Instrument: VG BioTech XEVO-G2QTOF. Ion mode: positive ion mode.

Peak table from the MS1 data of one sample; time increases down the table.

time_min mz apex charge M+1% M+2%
3.86 500.275 1.8e3 - - -
3.86 189.090 6.8e2 - - -
3.87 189.093 6.6e2 - - -
3.87 327.090 1.5e3 - - -
3.87 501.283 7.9e2 - - -
3.87 371.146 1.1e3 1 12 -
3.88 207.101 9.3e2 - - -
3.88 624.287 8.7e2 - - -
3.88 309.080 1.5e3 - - -
3.88 433.151 1.4e3 - - -
3.89 463.326 8.3e2 - - -
3.89 189.090 5.8e2 - - -
3.89 467.227 1.1e3 - - -
3.89 485.255 5.8e2 - - -
3.90 467.233 1.0e3 - - -
3.90 583.223 1.9e3 - - -
3.90 315.138 6.3e2 - - -
3.90 467.103 5.8e2 - - -
3.90 182.080 7.9e2 - - -
3.91 301.034 6.5e2 - - -
3.91 449.109 1.7e3 1 26 13
3.91 448.101 7.4e2 - - -
3.91 332.154 6.6e2 - - -
3.91 440.250 2.0e3 - - -
3.92 608.289 8.9e2 - - -
3.92 360.108 7.2e2 - - -
3.92 500.265 6.8e2 - - -
3.92 309.075 7.0e2 - - -
3.92 476.194 6.2e2 1 32 -
3.94 613.163 9.8e2 - - -
3.94 476.186 6.6e2 - - -
3.94 774.260 8.8e2 1 35 -
3.94 315.142 7.0e2 - - -
3.94 440.245 7.7e2 - - -
3.95 201.164 7.5e2 - - -
3.95 158.961 1.2e3 - - -
3.95 339.107 6.2e2 - - -
3.96 500.279 1.4e3 1 36 -
3.96 500.273 1.4e3 - - -
3.97 465.107 5.9e2 - - -
3.98 201.162 8.1e2 - - -
3.98 219.174 8.4e2 - - -
3.99 344.149 2.0e3 - - -
3.99 263.150 5.5e2 - - -
3.99 206.081 2.2e3 - - -
3.99 252.086 1.4e3 - - -
4.00 606.269 8.1e2 - - -
4.00 209.118 7.0e2 - - -
4.01 201.166 6.3e2 - - -
4.02 375.181 7.8e2 - - -
4.02 441.296 7.3e2 1 25 -
4.02 459.309 9.1e2 - - -
4.03 441.303 6.4e2 - - -
4.04 459.316 6.5e2 - - -
4.04 459.306 6.8e2 - - -
4.05 182.190 8.1e2 1 19 -
4.05 752.334 6.4e2 1 63 -
4.05 219.175 8.8e2 - - -
4.06 468.228 7.8e2 - - -
4.06 201.164 9.1e2 1 20 -
4.06 467.229 2.1e3 - - -
4.07 375.300 1.3e3 - - -
4.07 476.186 1.2e3 - - -
4.07 825.372 5.7e2 - - -
4.08 303.051 1.1e3 - - -
4.08 1400.231 8.5e2 - - -
4.08 1095.578 6.7e2 - - -
4.08 314.140 5.7e2 - - -
4.08 1399.789 5.7e2 - - -
4.08 163.061 5.7e2 - - -
4.08 771.454 1.5e3 - - -
4.08 735.430 1.1e3 - - -
4.08 225.112 7.1e2 - - -
4.08 1095.559 9.5e2 - - -
4.08 1399.752 9.2e2 - - -
4.08 375.183 6.5e2 - - -
4.08 465.104 6.0e2 - - -
4.08 971.447 7.5e2 - - -
4.08 509.311 6.7e2 - - -
4.09 950.530 1.6e3 - - -
4.09 283.242 8.0e2 - - -
4.09 325.113 2.1e3 - - -
4.09 557.382 1.8e3 - - -
4.09 253.195 1.6e3 - - -
4.09 293.226 1.4e3 - - -
4.09 449.110 1.1e3 - - -
4.09 755.344 9.9e2 - - -
4.09 595.170 7.8e2 - - -
4.09 459.349 6.2e2 - - -
4.09 972.465 6.1e2 - - -
4.09 271.206 1.9e3 - - -
4.09 123.117 1.8e3 - - -
4.09 755.445 1.0e3 - - -
4.09 209.117 8.7e2 - - -
4.09 287.057 7.1e2 - - -
4.09 491.298 6.4e2 - - -
4.09 449.255 5.6e2 - - -
4.09 575.393 2.1e3 1 31 -
4.09 1400.255 1.2e3 2 109 -
4.09 145.049 8.1e2 - - -
4.09 464.329 7.5e2 1 27 -
4.09 519.350 7.0e2 - - -
4.09 755.358 5.8e2 - - -
4.09 537.358 1.3e3 - - -
4.09 1310.237 8.6e2 - - -
4.09 314.137 8.3e2 - - -
4.09 824.369 7.9e2 - - -
4.09 1319.247 6.9e2 1 40 -
4.09 348.260 6.0e2 - - -
4.09 251.178 9.7e2 - - -
4.09 557.393 7.5e2 - - -
4.09 269.190 7.0e2 - - -
4.09 558.385 6.4e2 - - -
4.09 459.342 5.7e2 1 36 -
4.10 916.500 2.2e3 - - -
4.10 971.465 1.1e3 - - -
4.10 593.405 7.9e2 - - -
4.10 287.053 7.3e2 - - -
4.10 1096.551 5.6e2 - - -
4.10 917.492 7.4e2 - - -
4.10 491.305 5.8e2 - - -
4.10 950.552 9.5e2 - - -
4.10 273.134 7.8e2 - - -
4.10 771.440 7.8e2 - - -
4.10 951.542 6.0e2 - - -
4.10 934.508 1.6e3 - - -
4.10 486.230 6.1e2 2 53 -
4.10 283.245 5.8e2 - - -
4.10 397.340 5.7e2 - - -
4.11 449.108 1.0e3 - - -
4.11 501.283 6.1e2 - - -
4.11 1309.726 5.8e2 - - -
4.11 1400.738 6.3e2 - - -
4.11 201.167 5.8e2 - - -
4.12 330.257 9.4e2 - - -
4.12 521.365 7.7e2 1 37 -
4.12 537.353 7.2e2 - - -
4.13 486.234 7.4e2 - - -
4.13 950.536 7.0e2 - - -
4.13 449.113 9.3e2 1 38 -
4.13 325.112 6.2e2 - - -
4.13 592.403 8.0e2 - - -
4.13 467.235 7.7e2 - - -
4.14 555.376 8.4e2 - - -
4.14 467.227 1.2e3 - - -
4.14 287.202 6.0e2 - - -
4.15 209.118 6.2e2 - - -
4.15 201.164 8.7e2 1 23 -
4.16 329.253 7.5e2 - - -
4.19 606.278 9.6e2 - - -
4.19 621.363 9.0e2 - - -
4.19 597.187 5.9e2 - - -
4.19 621.342 9.5e2 - - -
4.20 638.379 6.8e2 - - -
4.20 597.175 1.0e3 - - -
4.20 565.211 1.2e3 - - -
4.20 597.168 1.1e3 - - -
4.20 563.195 1.1e3 1 40 -
4.20 506.209 8.6e2 - - -
4.20 666.410 8.2e2 1 41 -
4.20 460.303 5.8e2 - - -
4.20 459.312 1.1e3 - - -
4.20 606.269 7.3e2 - - -
4.21 450.113 1.6e3 - - -
4.21 459.291 9.1e2 - - -
4.21 659.311 6.3e2 - - -
4.21 177.053 8.7e2 - - -
4.22 638.374 7.5e2 - - -
4.22 463.329 1.2e3 1 33 -
4.23 450.117 1.9e3 1 25 -
4.23 295.101 1.4e3 - - -
4.23 145.049 8.3e2 - - -
4.23 219.176 7.6e2 - - -
4.23 218.080 7.0e2 - - -
4.23 163.058 8.1e2 - - -
4.23 127.039 6.6e2 - - -
4.24 442.265 1.2e3 1 25 -
4.24 259.081 8.8e2 - - -
4.24 163.060 7.3e2 - - -
4.24 295.101 1.5e3 - - -
4.24 459.295 7.8e2 - - -
4.25 457.283 6.6e2 - - -
4.25 591.282 6.9e2 - - -
4.25 295.104 9.8e2 - - -
4.25 590.279 2.0e3 - - -
4.26 1006.508 9.4e2 1 51 -
4.26 521.369 7.9e2 - - -
4.27 167.070 6.3e2 - - -
4.27 593.284 1.1e3 - - -
4.27 521.374 7.6e2 - - -
4.28 609.302 8.0e2 - - -
4.28 139.075 7.1e2 - - -
4.28 593.298 1.8e3 1 36 -
4.28 609.291 9.2e2 - - -
4.29 185.080 8.7e2 - - -
4.29 371.207 1.2e3 - - -
4.29 254.154 1.5e3 - - -
4.29 236.142 9.8e2 - - -
4.29 610.303 1.3e3 1 30 -
4.30 583.220 1.6e3 - - -
4.30 562.190 9.5e2 - - -
4.30 467.243 6.4e2 - - -
4.30 607.271 7.6e2 - - -
4.30 799.411 5.9e2 - - -
4.31 601.339 2.1e3 1 44 10
4.31 527.207 6.9e2 - - -
4.31 421.272 1.5e3 1 29 -
4.31 485.256 5.9e2 1 44 -
4.31 494.273 5.8e2 - - -
4.31 457.289 1.5e3 - - -
4.31 439.283 1.5e3 - - -
4.31 583.318 7.0e2 - - -
4.31 403.260 5.6e2 - - -
4.31 583.327 1.1e3 1 28 -
4.31 620.360 1.1e3 - - -
4.31 781.403 9.5e2 - - -
4.31 621.345 6.5e2 - - -
4.32 247.641 1.0e3 - - -
4.32 583.337 9.5e2 - - -
4.32 457.292 1.5e3 - - -
4.32 607.279 7.9e2 - - -
4.32 457.149 5.7e2 - - -
4.32 621.354 6.9e2 - - -
4.33 135.116 6.5e2 - - -
4.33 565.215 6.3e2 - - -
4.33 365.147 5.6e2 - - -
4.33 466.186 8.8e2 - - -
4.33 422.196 7.2e2 - - -
4.33 659.364 6.0e2 - - -
4.33 298.105 5.7e2 - - -
4.34 127.038 6.9e2 - - -
4.34 601.338 8.7e2 - - -
4.34 393.312 8.1e2 - - -
4.34 624.284 7.2e2 - - -
4.34 422.199 6.9e2 - - -
4.34 254.155 6.1e2 - - -
4.34 439.281 7.3e2 1 34 66
4.34 329.246 6.3e2 - - -
4.34 839.448 6.0e2 - - -
4.34 1019.514 5.5e2 - - -
4.34 606.275 9.0e2 - - -
4.34 592.300 7.7e2 1 44 -
4.34 1019.496 9.0e2 1 49 -
4.35 158.963 9.1e2 - - -
4.35 393.317 8.0e2 1 36 -
4.35 405.191 8.1e2 - - -
4.35 177.054 1.2e3 - - -
4.35 377.316 1.1e3 - - -
4.35 839.440 8.5e2 1 49 -
4.35 567.230 7.2e2 - - -
4.35 643.381 6.3e2 1 33 -
4.35 311.237 1.4e3 1 20 -
4.35 586.237 9.9e2 1 45 -
4.35 555.367 5.5e2 - - -
4.35 659.377 1.4e3 1 40 -
4.35 487.268 1.1e3 - - -
4.35 377.324 1.0e3 1 28 -
4.35 187.096 8.2e2 - - -
4.36 661.390 5.9e2 - - -
4.36 549.213 5.8e2 - - -
4.36 469.255 2.0e3 - - -
4.36 592.199 9.5e2 - - -
4.36 567.221 8.6e2 - - -
4.36 659.386 6.4e2 - - -
4.36 191.143 6.3e2 - - -
4.36 451.246 6.0e2 - - -
4.36 563.196 1.3e3 - - -
4.37 195.065 1.4e3 1 16 -
4.37 330.133 1.9e3 1 21 -
4.37 544.221 1.0e3 1 30 -
4.37 563.211 6.8e2 1 39 37
4.37 311.241 6.1e2 - - -
4.38 567.229 9.3e2 - - -
4.38 213.076 1.9e3 - - -
4.38 527.215 7.2e2 - - -
4.38 521.369 6.4e2 1 25 -
4.38 469.266 9.3e2 - - -
4.39 567.216 5.9e2 1 18 -
4.39 345.125 8.4e2 - - -
4.39 141.090 6.0e2 - - -
4.39 626.301 1.2e3 1 42 -
4.40 592.292 6.1e2 - - -
4.40 219.175 6.8e2 - - -
4.40 544.225 5.7e2 - - -
4.40 585.236 1.3e3 - - -
4.41 590.285 6.3e2 - - -
4.41 455.279 5.8e2 - - -
4.42 314.144 6.7e2 - - -
4.43 604.258 1.5e3 1 30 -
4.44 549.216 9.3e2 - - -
4.44 209.153 1.1e3 - - -
4.44 130.122 5.8e2 - - -
4.45 606.274 1.1e3 1 42 -
4.45 209.115 5.7e2 - - -
4.45 455.280 6.7e2 1 30 -
4.46 606.260 5.6e2 - - -
4.46 562.189 6.1e2 1 27 -
4.47 592.287 1.3e3 1 40 11
4.47 455.275 5.6e2 - - -
4.47 608.289 9.7e2 - - -
4.47 622.256 7.4e2 - - -
4.47 201.164 6.0e2 - - -
4.47 191.142 5.7e2 - - -
4.48 459.296 1.1e3 - - -
4.48 441.288 5.7e2 - - -
4.48 711.283 5.6e2 - - -
4.48 592.294 1.7e3 - - -
4.48 711.265 1.3e3 - - -
4.48 175.148 1.1e3 - - -
4.48 604.250 5.6e2 - - -
4.49 193.161 6.7e2 - - -
4.50 583.225 1.3e3 - - -
4.50 459.290 8.1e2 - - -
4.51 594.309 1.9e3 1 38 14
4.51 606.280 7.4e2 - - -
4.51 608.293 7.1e2 - - -
4.51 1370.911 6.4e2 - - -
4.51 592.299 1.9e3 - - -
4.51 1028.410 1.8e3 1 26 -
4.52 1028.159 1.8e3 2 88 -
4.52 1371.883 7.6e2 - - -
4.52 1027.912 8.3e2 - - -
4.52 740.339 7.8e2 - - -
4.52 578.299 1.0e3 - - -
4.52 1028.423 1.9e3 - - -
4.52 591.284 7.0e2 - - -
4.52 1371.209 1.7e3 1 25 -
4.52 1370.542 1.4e3 - - -
4.52 1371.572 6.7e2 - - -
4.53 1370.877 1.7e3 - - -
4.53 1028.909 1.4e3 - - -
4.53 1028.389 1.3e3 - - -
4.53 1028.135 6.5e2 - - -
4.53 563.190 9.8e2 - - -
4.53 1028.923 8.0e2 - - -
4.53 1027.901 5.6e2 - - -
4.53 1370.208 6.9e2 - - -
4.53 740.368 5.5e2 - - -
4.54 1371.545 1.2e3 - - -
4.54 549.224 9.0e2 - - -
4.54 1029.410 7.7e2 - - -
4.54 1370.511 7.6e2 - - -
4.54 592.207 8.9e2 - - -
4.54 567.227 8.3e2 1 41 -
4.54 1370.555 1.2e3 - - -
4.54 1027.921 5.9e2 - - -
4.55 1352.523 1.3e3 - - -
4.55 1014.156 5.7e2 2 195 -
4.55 1014.636 8.7e2 - - -
4.55 551.224 8.4e2 - - -
4.55 1370.569 5.9e2 - - -
4.55 1028.411 1.1e3 - - -
4.55 1352.855 1.1e3 - - -
4.55 577.300 1.0e3 - - -
4.55 1371.228 9.0e2 - - -
4.55 1351.865 9.0e2 3 154 -
4.56 1014.138 9.3e2 2 119 -
4.56 1352.544 9.2e2 - - -
4.56 1014.895 7.2e2 - - -
4.56 740.338 6.1e2 - - -
4.56 737.327 9.3e2 - - -
4.56 753.328 7.1e2 - - -
4.56 607.278 1.9e3 - - -
4.56 1353.189 6.8e2 - - -
4.56 885.417 6.4e2 - - -
4.56 738.356 6.1e2 - - -
4.57 438.193 9.6e2 - - -
4.57 1370.545 5.6e2 - - -
4.57 1014.399 1.1e3 - - -
4.57 605.364 6.9e2 - - -
4.57 1371.206 6.5e2 - - -
4.57 567.226 6.0e2 - - -
4.58 737.333 1.4e3 - - -
4.58 1014.645 9.1e2 - - -
4.58 167.069 5.8e2 - - -
4.58 547.209 8.5e2 - - -
4.58 461.327 1.3e3 - - -
4.58 623.379 1.2e3 1 59 15
4.58 605.371 6.3e2 1 48 14
4.59 583.224 1.2e3 - - -
4.59 575.282 9.2e2 - - -
4.59 461.319 7.4e2 - - -
4.59 575.301 6.0e2 - - -
4.60 547.200 1.6e3 - - -
4.60 549.214 1.8e3 - - -
4.60 611.309 7.5e2 - - -
4.60 739.337 7.5e2 - - -
4.60 623.376 6.6e2 - - -
4.60 565.213 6.0e2 - - -
4.61 269.134 5.8e2 - - -
4.61 404.188 9.1e2 - - -
4.61 269.141 6.3e2 - - -
4.61 313.131 8.8e2 1 27 -
4.61 574.278 1.2e3 - - -
4.61 286.635 8.8e2 - - -
4.62 295.116 1.1e3 - - -
4.62 593.281 1.0e3 - - -
4.62 956.436 1.0e3 - - -
4.62 625.278 7.8e2 - - -
4.62 277.631 7.6e2 - - -
